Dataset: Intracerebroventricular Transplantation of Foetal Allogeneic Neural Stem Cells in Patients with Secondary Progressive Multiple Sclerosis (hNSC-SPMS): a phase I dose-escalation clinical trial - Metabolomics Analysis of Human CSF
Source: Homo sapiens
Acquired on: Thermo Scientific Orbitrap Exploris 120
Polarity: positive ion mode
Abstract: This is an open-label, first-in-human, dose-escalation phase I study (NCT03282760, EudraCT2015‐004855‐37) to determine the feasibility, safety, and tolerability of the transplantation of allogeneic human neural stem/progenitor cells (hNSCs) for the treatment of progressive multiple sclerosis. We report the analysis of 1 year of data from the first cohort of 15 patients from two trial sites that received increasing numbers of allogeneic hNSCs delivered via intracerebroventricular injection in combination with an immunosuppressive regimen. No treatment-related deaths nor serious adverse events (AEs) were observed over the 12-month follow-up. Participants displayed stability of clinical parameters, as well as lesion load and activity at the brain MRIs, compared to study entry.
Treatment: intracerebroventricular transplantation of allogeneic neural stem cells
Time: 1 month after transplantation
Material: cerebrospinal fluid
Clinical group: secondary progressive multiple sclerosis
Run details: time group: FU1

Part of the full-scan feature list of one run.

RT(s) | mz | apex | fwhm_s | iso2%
237 | 556.173 | 2.0e5 | 39 | -
237 | 953.907 | 1.8e5 | 4 | -
237 | 119.029 | 1.3e5 | 3 | -
237 | 742.263 | 1.3e5 | 1 | -
237 | 953.692 | 5.6e4 | 2 | -
237 | 83.060 | 2.5e5 | 16 | -
237 | 890.579 | 2.2e5 | 3 | -
237 | 835.731 | 2.1e5 | 7 | -
237 | 786.865 | 1.7e5 | 5 | -
237 | 78.999 | 5.6e4 | 2 | -
237 | 891.913 | 1.2e5 | 4 | -
237 | 362.226 | 5.7e4 | 3 | -
237 | 610.185 | 8.3e4 | 11 | -
237 | 707.170 | 8.0e4 | 6 | -
238 | 575.106 | 1.6e5 | 10 | -
238 | 107.518 | 7.6e4 | 4 | -
238 | 271.917 | 6.3e4 | 6 | -
238 | 147.984 | 5.9e4 | 6 | -
238 | 103.956 | 5.9e4 | 9 | -
238 | 955.479 | 1.8e5 | 6 | -
238 | 102.010 | 1.0e5 | 11 | -
238 | 954.905 | 7.2e4 | 2 | -
239 | 785.924 | 1.0e5 | 4 | -
239 | 94.003 | 8.8e4 | 11 | -
239 | 596.156 | 8.3e4 | 5 | -
239 | 836.231 | 7.5e4 | 3 | -
239 | 196.994 | 6.1e4 | 9 | -
239 | 91.009 | 6.0e4 | 8 | -
239 | 199.029 | 1.3e5 | 16 | -
239 | 743.151 | 1.1e5 | 1 | -
239 | 501.087 | 8.8e4 | 9 | -
239 | 891.513 | 3.0e5 | 1 | -
239 | 503.108 | 8.3e4 | 6 | -
239 | 539.147 | 6.6e4 | 18 | -
240 | 955.550 | 1.4e5 | 2 | -
240 | 114.517 | 8.9e4 | 7 | -
240 | 786.748 | 8.7e4 | 5 | -
240 | 786.101 | 8.4e4 | 2 | -
240 | 102.128 | 9.3e4 | 20 | -
240 | 891.978 | 5.9e4 | 2 | -
240 | 101.011 | 6.2e4 | 3 | -
240 | 168.999 | 5.7e4 | 6 | -
241 | 954.049 | 9.1e4 | 1 | -
241 | 103.009 | 7.7e4 | 8 | -
241 | 113.071 | 7.7e4 | 2 | -
241 | 283.190 | 5.1e4 | 4 | -
241 | 537.167 | 5.6e4 | 11 | -
241 | 93.004 | 1.5e5 | 16 | -
242 | 145.035 | 2.8e5 | 27 | -
242 | 112.520 | 2.1e5 | 5 | -
242 | 74.060 | 5.1e4 | 6 | -
243 | 147.970 | 5.0e4 | 13 | -
246 | 173.989 | 7.4e4 | 18 | -
247 | 94.547 | 6.7e4 | 6 | -
249 | 201.984 | 5.0e4 | 12 | -
252 | 112.520 | 1.1e5 | 4 | -
254 | 116.962 | 5.1e4 | 29 | -
258 | 112.520 | 8.7e4 | 6 | -
258 | 157.989 | 8.7e4 | 35 | -
264 | 112.520 | 7.1e4 | 10 | -
269 | 270.910 | 5.3e4 | 15 | -
273 | 90.008 | 1.3e5 | 2 | -
275 | 90.008 | 1.2e5 | 2 | -
276 | 110.522 | 1.2e5 | 6 | -
277 | 112.520 | 5.1e4 | 4 | -
278 | 99.014 | 2.5e5 | 5 | -
279 | 112.520 | 5.5e4 | 4 | -
281 | 90.008 | 1.0e5 | 2 | -
282 | 110.522 | 7.5e4 | 2 | -
283 | 99.014 | 2.1e5 | 1 | -
284 | 90.008 | 1.1e5 | 2 | -
285 | 99.014 | 2.1e5 | 3 | -
285 | 110.522 | 6.6e4 | 4 | -
286 | 90.008 | 9.2e4 | 1 | -
287 | 90.008 | 9.9e4 | 5 | -
287 | 99.014 | 1.6e5 | 2 | -
292 | 110.522 | 6.0e4 | 6 | -
293 | 99.014 | 1.7e5 | 7 | -
295 | 90.008 | 9.4e4 | 6 | -
298 | 110.522 | 5.7e4 | 4 | -
